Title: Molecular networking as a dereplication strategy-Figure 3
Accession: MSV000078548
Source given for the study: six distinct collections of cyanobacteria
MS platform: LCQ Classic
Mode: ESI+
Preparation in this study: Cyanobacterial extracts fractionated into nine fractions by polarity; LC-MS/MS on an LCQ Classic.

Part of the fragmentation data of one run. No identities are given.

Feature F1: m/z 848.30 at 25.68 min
1. 491.09 3
2. 551.49 2
3. 579.00 4
4. 597.10 9
5. 598.23 2
6. 644.39 2
7. 694.15 100
8. 695.18 20
9. 734.18 3
10. 762.19 4
11. 801.35 2
12. 817.99 4
13. 830.20 3
14. 848.19 81

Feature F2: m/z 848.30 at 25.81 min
1. 575.49 9
2. 579.54 5
3. 596.93 5
4. 598.25 4
5. 605.33 2
6. 643.37 4
7. 644.63 2
8. 694.21 100
9. 695.19 33
10. 711.48 2
11. 720.22 2
12. 721.68 2
13. 779.06 2
14. 848.26 71

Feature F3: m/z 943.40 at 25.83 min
1. 620.34 1
2. 657.28 4
3. 658.20 3
4. 689.24 12
5. 690.22 5
6. 738.92 1
7. 781.09 1
8. 782.47 1
9. 806.32 1
10. 816.50 1
11. 827.45 1
12. 860.33 1
13. 882.85 1
14. 943.37 100

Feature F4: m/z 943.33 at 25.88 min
1. 657.27 2
2. 658.34 2
3. 689.31 13
4. 690.36 5
5. 782.18 1
6. 806.99 1
7. 943.37 100

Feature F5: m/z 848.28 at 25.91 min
1. 579.06 3
2. 579.74 3
3. 596.96 7
4. 598.04 8
5. 605.34 2
6. 646.00 2
7. 693.55 8
8. 694.15 96
9. 695.15 61
10. 712.35 5
11. 733.11 2
12. 751.07 2
13. 780.56 6
14. 848.26 100

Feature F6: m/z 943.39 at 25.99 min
1. 657.32 8
2. 658.32 2
3. 689.23 11
4. 690.33 4
5. 781.31 1
6. 782.35 1
7. 943.40 100

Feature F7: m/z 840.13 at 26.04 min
1. 317.90 10
2. 358.99 8
3. 397.01 42
4. 443.68 36
5. 482.05 52
6. 567.56 9
7. 570.88 44
8. 672.52 7
9. 703.23 12
10. 725.00 7
11. 770.62 10
12. 782.52 12
13. 822.12 100
14. 840.24 34

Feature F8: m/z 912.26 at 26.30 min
1. 317.87 1
2. 513.13 7
3. 544.04 18
4. 610.12 19
5. 762.33 1
6. 780.19 100

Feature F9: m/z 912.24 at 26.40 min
1. 373.94 1
2. 513.19 7
3. 544.07 15
4. 610.08 22
5. 676.13 1
6. 708.75 1
7. 780.17 100

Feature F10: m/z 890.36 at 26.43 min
1. 358.23 3
2. 588.46 2
3. 604.20 2
4. 708.06 3
5. 734.11 17
6. 740.36 14
7. 758.31 2
8. 803.23 6
9. 803.99 3
10. 822.00 4
11. 840.04 19
12. 846.87 3
13. 872.12 100
14. 890.02 10

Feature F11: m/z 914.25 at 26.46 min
1. 513.04 3
2. 543.95 6
3. 545.04 9
4. 556.13 3
5. 573.54 6
6. 611.02 14
7. 612.12 6
8. 721.23 4
9. 777.40 4
10. 778.14 6
11. 780.16 9
12. 781.18 100
13. 782.20 19
14. 846.58 7

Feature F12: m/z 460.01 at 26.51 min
1. 364.17 1
2. 400.08 100
3. 424.07 41
4. 428.03 33
5. 460.05 17

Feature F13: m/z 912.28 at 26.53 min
1. 513.28 8
2. 543.79 4
3. 609.79 14
4. 610.63 7
5. 625.36 5
6. 708.43 7
7. 742.89 4
8. 775.01 16
9. 776.17 15
10. 780.25 100
11. 797.42 5
12. 844.44 8
13. 870.36 4
14. 880.11 21

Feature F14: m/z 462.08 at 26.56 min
1. 162.08 1
2. 366.05 1
3. 387.84 2
4. 391.97 3
5. 393.48 2
6. 400.09 1
7. 401.11 10
8. 402.10 100
9. 424.03 27
10. 424.94 3
11. 425.91 2
12. 428.90 8
13. 430.14 40
14. 462.05 7

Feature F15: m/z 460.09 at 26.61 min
1. 330.01 1
2. 364.13 8
3. 392.05 3
4. 400.06 100
5. 424.09 37
6. 428.05 38
7. 460.20 9

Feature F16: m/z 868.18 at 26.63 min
1. 459.21 3
2. 513.30 3
3. 543.98 14
4. 595.55 2
5. 609.89 3
6. 613.22 2
7. 624.13 12
8. 742.58 6
9. 766.16 5
10. 785.92 6
11. 793.04 5
12. 794.14 100
13. 821.10 5
14. 849.84 4

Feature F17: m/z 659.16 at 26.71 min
1. 417.53 4
2. 453.45 2
3. 537.12 5
4. 538.25 2
5. 574.44 1
6. 582.94 4
7. 586.96 2
8. 599.12 7
9. 600.10 2
10. 600.86 6
11. 615.22 2
12. 627.12 21
13. 641.15 14
14. 659.15 100

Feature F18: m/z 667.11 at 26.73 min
1. 339.31 3
2. 473.93 2
3. 503.84 5
4. 572.96 4
5. 584.85 5
6. 591.38 7
7. 616.98 100
8. 617.98 6
9. 621.15 2
10. 634.99 15
11. 648.94 9
12. 650.28 2
13. 667.39 6

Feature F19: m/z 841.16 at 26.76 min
1. 397.01 29
2. 443.79 46
3. 481.75 58
4. 571.01 100
5. 571.85 58
6. 598.11 13
7. 610.82 25
8. 628.15 19
9. 681.55 12
10. 725.08 59
11. 795.23 14
12. 813.07 17
13. 822.15 65
14. 823.02 31

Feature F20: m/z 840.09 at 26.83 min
1. 272.88 17
2. 347.97 22
3. 396.98 91
4. 443.89 92
5. 481.99 41
6. 495.10 13
7. 511.99 12
8. 570.99 100
9. 723.83 14
10. 724.66 25
11. 725.29 62
12. 782.99 35
13. 811.39 17
14. 822.15 71

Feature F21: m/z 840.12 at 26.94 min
1. 358.90 16
2. 397.00 18
3. 443.80 27
4. 482.09 59
5. 571.00 100
6. 610.26 22
7. 634.76 5
8. 702.92 5
9. 706.92 19
10. 724.94 6
11. 780.90 7
12. 810.79 7
13. 822.12 60
14. 840.03 12

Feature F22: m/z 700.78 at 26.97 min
1. 496.84 66
2. 506.74 100
3. 515.02 29
4. 565.07 10
5. 597.81 25
6. 632.63 27
7. 655.13 5
8. 662.31 23
9. 663.74 27
10. 682.85 27

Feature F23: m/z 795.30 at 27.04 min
1. 437.21 5
2. 441.07 8
3. 495.14 37
4. 540.86 12
5. 596.48 3
6. 597.20 4
7. 721.02 2
8. 726.23 4
9. 736.18 3
10. 737.10 5
11. 759.40 11
12. 777.19 6
13. 778.06 2
14. 795.30 100

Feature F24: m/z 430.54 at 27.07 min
1. 204.90 3
2. 226.66 18
3. 362.41 100
4. 412.11 11

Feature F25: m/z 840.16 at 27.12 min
1. 269.84 11
2. 358.81 23
3. 397.03 28
4. 443.92 14
5. 482.07 32
6. 571.04 61
7. 598.14 20
8. 628.12 13
9. 635.67 9
10. 765.40 8
11. 766.22 16
12. 804.17 7
13. 822.17 100
14. 840.19 10

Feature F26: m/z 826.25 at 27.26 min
1. 269.61 8
2. 331.18 11
3. 358.79 30
4. 383.04 5
5. 443.75 100
6. 468.14 4
7. 556.84 57
8. 597.27 7
9. 622.75 10
10. 711.10 13
11. 757.52 14
12. 781.51 8
13. 808.04 30
14. 822.90 5

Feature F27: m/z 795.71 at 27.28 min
1. 323.89 21
2. 494.99 63
3. 496.19 16
4. 508.84 4
5. 522.11 15
6. 523.38 43
7. 568.42 8
8. 619.35 28
9. 659.13 13
10. 721.32 29
11. 727.80 15
12. 732.15 11
13. 777.70 11
14. 794.09 100

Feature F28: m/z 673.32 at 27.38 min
1. 337.95 8
2. 349.75 2
3. 397.97 2
4. 410.71 4
5. 418.68 4
6. 561.03 2
7. 597.12 4
8. 601.05 2
9. 611.82 5
10. 628.15 10
11. 628.87 2
12. 654.47 5
13. 655.17 100
14. 673.17 42

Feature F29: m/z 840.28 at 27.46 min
1. 358.78 12
2. 396.95 46
3. 444.01 50
4. 482.08 54
5. 570.95 100
6. 579.96 12
7. 612.12 6
8. 688.71 7
9. 706.91 8
10. 713.24 7
11. 725.16 7
12. 772.26 11
13. 780.05 7
14. 822.28 32

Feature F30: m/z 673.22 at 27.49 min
1. 337.90 14
2. 380.06 8
3. 466.40 2
4. 468.60 8
5. 488.25 7
6. 536.48 8
7. 551.51 9
8. 598.20 11
9. 613.09 13
10. 627.11 29
11. 642.08 10
12. 655.11 100
13. 655.76 6
14. 673.23 38

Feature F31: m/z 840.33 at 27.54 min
1. 397.14 13
2. 444.00 53
3. 482.05 64
4. 485.86 20
5. 567.64 26
6. 570.91 53
7. 597.78 15
8. 609.97 15
9. 703.32 26
10. 724.96 15
11. 794.01 22
12. 821.46 19
13. 822.18 100
14. 840.42 41

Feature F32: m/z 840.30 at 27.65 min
1. 397.05 14
2. 443.78 15
3. 463.90 8
4. 482.07 38
5. 570.17 5
6. 570.90 100
7. 699.37 18
8. 703.49 11
9. 706.86 5
10. 731.48 11
11. 772.15 18
12. 803.90 7
13. 822.20 27
14. 840.12 18

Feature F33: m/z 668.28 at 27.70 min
1. 282.98 13
2. 310.91 4
3. 567.77 5
4. 581.17 3
5. 591.22 4
6. 594.69 8
7. 607.90 12
8. 622.11 8
9. 624.23 5
10. 625.48 4
11. 636.67 9
12. 650.36 5
13. 651.02 14
14. 668.31 100

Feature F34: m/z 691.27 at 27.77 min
1. 569.13 3
2. 608.67 3
3. 615.06 3
4. 616.01 3
5. 631.13 5
6. 632.09 2
7. 647.16 3
8. 657.95 3
9. 659.10 24
10. 660.09 7
11. 663.18 2
12. 673.16 4
13. 674.18 3
14. 691.10 100

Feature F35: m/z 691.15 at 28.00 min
1. 416.85 4
2. 515.18 11
3. 542.64 7
4. 570.07 9
5. 600.97 5
6. 614.90 13
7. 622.57 7
8. 630.82 4
9. 632.29 5
10. 654.59 5
11. 658.96 14
12. 659.94 8
13. 673.23 4
14. 691.00 100

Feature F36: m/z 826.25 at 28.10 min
1. 358.98 35
2. 382.68 10
3. 443.77 60
4. 495.35 7
5. 540.97 19
6. 556.86 100
7. 620.78 7
8. 643.31 6
9. 686.92 19
10. 689.45 16
11. 690.14 5
12. 710.89 16
13. 757.56 21
14. 808.11 16

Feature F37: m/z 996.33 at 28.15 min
1. 608.78 1
2. 627.11 9
3. 638.15 22
4. 658.03 15
5. 806.00 2
6. 877.87 1
7. 890.01 1
8. 904.24 1
9. 922.21 100
10. 996.40 8

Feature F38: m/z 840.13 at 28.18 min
1. 359.07 17
2. 396.89 19
3. 443.83 39
4. 464.23 14
5. 482.23 21
6. 570.93 100
7. 596.51 19
8. 706.90 13
9. 725.19 22
10. 769.86 20
11. 778.26 15
12. 793.14 14
13. 822.15 64
14. 823.48 14

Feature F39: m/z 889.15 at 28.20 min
1. 422.32 14
2. 616.32 26
3. 617.06 33
4. 626.56 37
5. 668.37 24
6. 684.57 100
7. 709.23 51
8. 722.28 17
9. 752.22 75
10. 772.17 17
11. 820.05 25
12. 832.72 20
13. 842.66 51
14. 889.26 14

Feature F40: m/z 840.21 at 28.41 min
1. 242.82 15
2. 318.10 13
3. 330.97 12
4. 354.98 15
5. 397.15 15
6. 443.88 80
7. 481.97 40
8. 513.11 16
9. 570.91 77
10. 610.44 13
11. 626.16 13
12. 627.89 12
13. 725.00 15
14. 822.07 100

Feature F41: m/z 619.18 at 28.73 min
1. 559.19 100
2. 587.12 12
3. 619.19 18

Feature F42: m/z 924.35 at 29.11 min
1. 513.11 10
2. 544.09 12
3. 545.20 5
4. 638.12 33
5. 639.30 3
6. 719.42 3
7. 720.45 2
8. 728.86 2
9. 807.56 2
10. 808.17 100
11. 809.07 20
12. 856.21 4
13. 866.87 4
14. 924.07 4

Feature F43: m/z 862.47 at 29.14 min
1. 483.90 2
2. 522.63 3
3. 538.27 3
4. 576.75 2
5. 593.04 58
6. 594.07 23
7. 611.03 2
8. 612.09 3
9. 708.16 46
10. 709.11 15
11. 747.99 6
12. 845.05 2
13. 860.95 5
14. 862.27 100

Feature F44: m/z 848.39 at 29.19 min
1. 452.81 4
2. 551.18 4
3. 578.91 2
4. 579.95 3
5. 593.05 2
6. 597.26 3
7. 598.19 2
8. 643.48 4
9. 694.19 100
10. 695.15 41
11. 733.43 2
12. 762.43 2
13. 831.37 2
14. 848.23 94

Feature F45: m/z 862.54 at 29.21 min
1. 444.28 1
2. 492.96 2
3. 504.20 1
4. 520.70 1
5. 537.10 4
6. 593.08 24
7. 594.08 18
8. 598.45 2
9. 708.17 16
10. 709.08 10
11. 747.38 6
12. 748.06 1
13. 834.99 2
14. 862.27 100

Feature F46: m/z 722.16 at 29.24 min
1. 517.78 6
2. 518.63 7
3. 585.14 26
4. 595.54 11
5. 635.10 6
6. 662.15 19
7. 662.82 10
8. 663.97 27
9. 685.55 19
10. 686.25 19
11. 690.00 100
12. 691.13 43
13. 694.96 6
14. 722.03 44

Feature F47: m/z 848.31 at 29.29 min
1. 414.93 1
2. 490.18 1
3. 579.00 3
4. 583.27 2
5. 597.11 2
6. 597.99 2
7. 643.58 2
8. 694.18 100
9. 695.24 34
10. 721.32 1
11. 734.12 3
12. 779.81 1
13. 780.45 1
14. 848.19 60

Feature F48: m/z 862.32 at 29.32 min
1. 395.01 2
2. 483.98 5
3. 571.05 2
4. 593.05 35
5. 594.09 14
6. 611.19 4
7. 611.95 2
8. 708.15 18
9. 709.20 15
10. 724.86 2
11. 747.22 8
12. 775.38 3
13. 793.10 2
14. 862.26 100

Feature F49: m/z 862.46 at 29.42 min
1. 421.38 1
2. 484.82 4
3. 504.11 2
4. 536.69 2
5. 537.72 2
6. 571.01 2
7. 577.67 2
8. 593.09 49
9. 594.10 16
10. 708.14 29
11. 709.16 12
12. 747.05 4
13. 748.21 1
14. 862.30 100

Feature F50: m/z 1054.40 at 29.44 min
1. 519.85 2
2. 627.19 11
3. 638.13 26
4. 658.08 16
5. 878.01 1
6. 894.19 1
7. 904.15 1
8. 922.20 100
9. 938.35 2
10. 1054.22 19

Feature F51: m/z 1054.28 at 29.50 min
1. 404.75 4
2. 425.99 3
3. 627.09 15
4. 638.12 44
5. 643.31 3
6. 658.02 8
7. 671.09 2
8. 803.01 1
9. 872.37 2
10. 922.18 100
11. 1035.96 2
12. 1054.23 8

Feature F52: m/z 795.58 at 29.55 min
1. 394.82 2
2. 437.72 4
3. 490.44 1
4. 495.17 1
5. 496.15 2
6. 511.14 21
7. 512.04 6
8. 594.15 1
9. 642.55 2
10. 658.93 2
11. 695.05 2
12. 726.49 1
13. 737.15 1
14. 795.27 100

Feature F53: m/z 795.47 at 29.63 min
1. 407.90 1
2. 494.97 6
3. 511.24 15
4. 511.98 1
5. 525.03 4
6. 533.55 1
7. 541.37 1
8. 601.13 1
9. 671.84 3
10. 727.39 2
11. 734.95 13
12. 778.57 1
13. 795.35 100

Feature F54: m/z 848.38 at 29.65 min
1. 512.98 2
2. 579.03 1
3. 580.04 2
4. 597.15 8
5. 643.29 2
6. 693.45 2
7. 694.24 100
8. 695.16 42
9. 712.43 2
10. 732.96 2
11. 751.01 2
12. 752.20 2
13. 831.29 3
14. 848.28 85

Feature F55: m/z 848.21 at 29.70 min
1. 449.68 2
2. 495.60 2
3. 551.24 3
4. 579.15 3
5. 592.99 4
6. 596.97 5
7. 597.98 3
8. 608.06 2
9. 622.12 1
10. 643.32 1
11. 694.21 100
12. 695.11 29
13. 830.26 5
14. 848.21 83

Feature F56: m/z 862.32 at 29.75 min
1. 504.27 3
2. 593.06 48
3. 594.08 18
4. 707.26 3
5. 708.16 45
6. 709.20 18
7. 746.99 5
8. 748.12 6
9. 776.37 2
10. 793.36 2
11. 844.25 5
12. 845.22 2
13. 851.79 2
14. 862.27 100

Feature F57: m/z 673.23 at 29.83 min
1. 537.23 1
2. 577.42 1
3. 583.17 4
4. 584.24 1
5. 599.25 3
6. 600.17 1
7. 601.21 1
8. 627.19 18
9. 628.11 1
10. 629.21 4
11. 641.21 1
12. 645.30 1
13. 655.22 5
14. 673.16 100

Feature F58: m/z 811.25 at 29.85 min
1. 339.10 2
2. 494.95 13
3. 495.56 1
4. 499.09 2
5. 526.09 1
6. 527.25 3
7. 577.46 1
8. 674.42 2
9. 696.00 1
10. 698.95 1
11. 735.11 2
12. 811.27 100

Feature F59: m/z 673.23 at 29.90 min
1. 537.22 1
2. 577.40 1
3. 579.46 1
4. 583.17 3
5. 599.32 3
6. 600.30 1
7. 601.26 2
8. 627.14 16
9. 628.18 3
10. 629.20 3
11. 641.15 1
12. 655.22 5
13. 656.17 1
14. 673.14 100

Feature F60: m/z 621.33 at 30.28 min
1. 561.21 19
2. 562.23 9
3. 575.17 1
4. 589.30 3
5. 590.34 1
6. 593.20 1
7. 594.15 1
8. 621.21 100

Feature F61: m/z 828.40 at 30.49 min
1. 725.26 5
2. 741.32 100
3. 769.21 14
4. 828.26 11

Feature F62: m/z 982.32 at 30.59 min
1. 405.97 1
2. 426.10 1
3. 495.18 2
4. 513.16 13
5. 514.32 1
6. 543.15 1
7. 544.08 16
8. 638.13 28
9. 639.11 5
10. 764.18 2
11. 790.25 3
12. 808.19 100
13. 809.28 2
14. 982.24 4

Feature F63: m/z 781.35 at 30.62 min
1. 495.19 4
2. 527.30 1
3. 576.38 1
4. 781.32 100

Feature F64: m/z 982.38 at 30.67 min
1. 373.53 1
2. 513.19 9
3. 544.08 20
4. 545.01 3
5. 638.16 31
6. 639.10 6
7. 764.25 3
8. 790.25 2
9. 808.18 100
10. 809.27 12
11. 982.18 6

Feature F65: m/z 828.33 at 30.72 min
1. 383.07 1
2. 445.08 2
3. 725.17 5
4. 741.32 100
5. 769.23 11
6. 828.22 17

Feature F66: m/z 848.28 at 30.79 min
1. 489.94 1
2. 518.14 2
3. 578.83 2
4. 597.01 7
5. 694.18 100
6. 695.19 44
7. 711.50 2
8. 733.16 2
9. 751.30 4
10. 752.32 2
11. 806.53 3
12. 830.04 4
13. 831.42 5
14. 848.20 79

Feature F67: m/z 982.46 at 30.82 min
1. 512.94 40
2. 544.09 16
3. 545.12 11
4. 583.04 21
5. 626.82 12
6. 638.16 14
7. 658.11 13
8. 659.40 8
9. 769.95 8
10. 791.32 9
11. 808.06 100
12. 809.25 34
13. 908.41 42
14. 949.93 25

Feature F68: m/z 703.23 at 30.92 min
1. 598.13 3
2. 614.15 3
3. 615.15 6
4. 616.12 16
5. 627.08 2
6. 643.03 13
7. 653.28 2
8. 654.36 2
9. 655.21 3
10. 657.08 36
11. 671.04 100
12. 672.03 2
13. 675.11 4
14. 703.08 42

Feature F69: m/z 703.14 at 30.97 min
1. 598.24 2
2. 614.04 4
3. 615.26 7
4. 616.15 15
5. 627.25 2
6. 643.07 15
7. 652.93 2
8. 654.87 2
9. 657.09 33
10. 671.05 100
11. 674.16 2
12. 675.16 6
13. 685.00 1
14. 703.06 33

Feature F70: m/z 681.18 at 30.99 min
1. 410.89 2
2. 490.00 2
3. 575.09 5
4. 579.08 2
5. 593.21 18
6. 594.18 100
7. 613.17 2
8. 621.16 24
9. 635.10 43
10. 648.97 5
11. 653.16 2
12. 663.18 3
13. 664.12 2
14. 681.14 23

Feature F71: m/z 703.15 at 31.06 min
1. 598.14 3
2. 614.15 4
3. 615.14 10
4. 616.04 19
5. 627.07 2
6. 643.09 12
7. 653.16 2
8. 654.63 4
9. 655.38 2
10. 657.09 37
11. 671.03 100
12. 674.26 2
13. 675.10 3
14. 703.09 30

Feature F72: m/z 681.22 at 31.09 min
1. 476.34 5
2. 574.18 4
3. 575.15 15
4. 579.37 5
5. 593.32 34
6. 594.07 100
7. 603.01 6
8. 607.19 5
9. 612.82 4
10. 621.13 44
11. 635.09 57
12. 648.81 8
13. 663.06 45
14. 681.11 42

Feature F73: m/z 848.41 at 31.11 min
1. 489.96 2
2. 551.13 8
3. 578.98 4
4. 580.10 2
5. 596.98 5
6. 605.16 2
7. 694.19 100
8. 695.21 41
9. 708.27 2
10. 734.05 2
11. 763.27 2
12. 811.21 2
13. 831.38 2
14. 848.23 86

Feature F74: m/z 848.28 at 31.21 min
1. 291.66 1
2. 551.03 1
3. 578.98 5
4. 597.01 2
5. 597.93 1
6. 606.37 3
7. 694.20 100
8. 695.22 36
9. 734.15 2
10. 752.14 3
11. 762.35 11
12. 763.34 4
13. 830.27 2
14. 848.27 77

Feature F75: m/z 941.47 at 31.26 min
1. 657.31 42
2. 658.34 8
3. 687.18 1
4. 941.37 100

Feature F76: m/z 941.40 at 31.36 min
1. 657.25 37
2. 658.26 14
3. 662.01 1
4. 687.42 1
5. 941.37 100

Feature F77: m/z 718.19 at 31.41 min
1. 439.03 4
2. 524.36 7
3. 542.07 100
4. 699.86 37
5. 718.08 14

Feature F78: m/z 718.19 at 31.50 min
1. 524.43 20
2. 542.24 100
3. 680.18 14
4. 689.80 4
5. 699.92 86

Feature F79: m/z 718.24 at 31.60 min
1. 524.29 10
2. 542.07 100
3. 542.72 3
4. 671.89 5
5. 681.98 2
6. 700.34 9

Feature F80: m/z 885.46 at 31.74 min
1. 631.29 3
2. 657.35 14
3. 658.37 1
4. 723.37 1
5. 885.43 100

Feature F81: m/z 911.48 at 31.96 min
1. 657.30 12
2. 658.26 1
3. 911.45 100

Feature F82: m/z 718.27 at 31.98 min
1. 304.98 7
2. 333.30 5
3. 368.96 6
4. 494.16 3
5. 524.11 8
6. 542.15 100
7. 575.36 8
8. 593.03 32
9. 614.33 3
10. 619.07 6
11. 700.24 11
12. 718.23 10

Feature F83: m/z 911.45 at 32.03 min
1. 657.31 12
2. 658.36 2
3. 911.47 100

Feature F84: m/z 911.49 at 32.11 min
1. 657.36 13
2. 658.37 2
3. 911.44 100

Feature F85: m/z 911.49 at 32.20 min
1. 657.34 12
2. 658.41 1
3. 911.47 100

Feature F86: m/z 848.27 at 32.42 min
1. 466.92 1
2. 484.05 2
3. 551.01 1
4. 579.87 1
5. 597.11 7
6. 598.10 5
7. 694.16 100
8. 695.17 33
9. 751.36 2
10. 762.36 9
11. 763.46 9
12. 829.78 1
13. 830.42 3
14. 848.27 47

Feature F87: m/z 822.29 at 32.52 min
1. 388.86 5
2. 567.19 6
3. 568.31 3
4. 668.25 11
5. 677.05 4
6. 707.33 4
7. 721.12 4
8. 737.22 4
9. 761.59 5
10. 762.34 39
11. 763.32 10
12. 803.47 3
13. 805.34 4
14. 822.31 100

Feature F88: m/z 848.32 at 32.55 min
1. 490.04 3
2. 579.06 9
3. 594.30 3
4. 605.32 2
5. 607.17 2
6. 694.15 94
7. 695.20 67
8. 706.12 3
9. 734.22 3
10. 762.37 11
11. 763.20 4
12. 803.65 2
13. 831.01 2
14. 848.21 100

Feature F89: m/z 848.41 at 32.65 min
1. 466.89 1
2. 509.14 1
3. 552.16 1
4. 597.09 3
5. 598.26 6
6. 605.18 1
7. 694.21 93
8. 695.16 45
9. 732.65 2
10. 733.61 2
11. 762.33 6
12. 830.21 3
13. 831.01 2
14. 848.27 100

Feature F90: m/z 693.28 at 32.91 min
1. 613.12 5
2. 617.09 4
3. 625.12 3
4. 633.15 2
5. 634.06 2
6. 635.14 11
7. 636.18 2
8. 649.02 2
9. 657.13 9
10. 658.12 3
11. 661.05 21
12. 662.03 5
13. 674.99 4
14. 693.05 100

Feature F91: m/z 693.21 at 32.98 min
1. 591.21 4
2. 613.17 6
3. 617.18 4
4. 625.13 4
5. 633.13 6
6. 634.15 3
7. 635.12 8
8. 649.15 4
9. 657.14 19
10. 658.21 2
11. 661.03 40
12. 662.07 9
13. 675.07 5
14. 693.02 100
